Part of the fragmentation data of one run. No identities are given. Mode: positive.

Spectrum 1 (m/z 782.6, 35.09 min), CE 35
dominant (over 50%) | 722.4	723.4
intermediate (15 to 50%) | 502.6	598.6	599.5
minor (up to 15%) | 481.5	520.4	590.1	764.2	764.9

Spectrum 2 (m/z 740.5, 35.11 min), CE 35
dominant (over 50%) | 599.5

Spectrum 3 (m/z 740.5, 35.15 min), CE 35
dominant (over 50%) | 599.5

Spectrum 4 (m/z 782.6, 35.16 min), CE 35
dominant (over 50%) | 722.4	723.4
minor (up to 15%) | 467.3	502.6	520.6	583.9	598.4	599.5	666.6	736.3

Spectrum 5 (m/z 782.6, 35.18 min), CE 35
dominant (over 50%) | 724.2
intermediate (15 to 50%) | 429.5	439.1	502.4	520.9	600.6	685.8	699.0	724.9
minor (up to 15%) | 537.1

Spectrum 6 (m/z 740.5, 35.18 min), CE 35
dominant (over 50%) | 599.5

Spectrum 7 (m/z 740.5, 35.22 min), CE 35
dominant (over 50%) | 599.6

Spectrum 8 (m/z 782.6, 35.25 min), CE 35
dominant (over 50%) | 722.4	723.5
intermediate (15 to 50%) | 520.5
minor (up to 15%) | 502.4	506.7	585.7	598.6	599.5	735.9	745.7

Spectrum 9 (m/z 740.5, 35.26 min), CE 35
dominant (over 50%) | 599.5

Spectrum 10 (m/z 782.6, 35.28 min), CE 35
dominant (over 50%) | 722.5
intermediate (15 to 50%) | 598.6	723.5
minor (up to 15%) | 350.4	502.6	520.6	575.5	599.5	705.1	721.2

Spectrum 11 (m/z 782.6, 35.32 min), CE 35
dominant (over 50%) | 722.3	723.5
intermediate (15 to 50%) | 502.5	599.6
minor (up to 15%) | 501.4	520.6	598.5	684.6	735.8	758.5

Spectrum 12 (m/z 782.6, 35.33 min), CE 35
dominant (over 50%) | 471.4	503.5	724.0	724.7	765.5
intermediate (15 to 50%) | 502.7	527.4	582.3	671.4	723.1

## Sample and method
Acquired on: LTQ-Orbitrap XL (Thermo Fisher Scientific)
Sample: blank injection
Study: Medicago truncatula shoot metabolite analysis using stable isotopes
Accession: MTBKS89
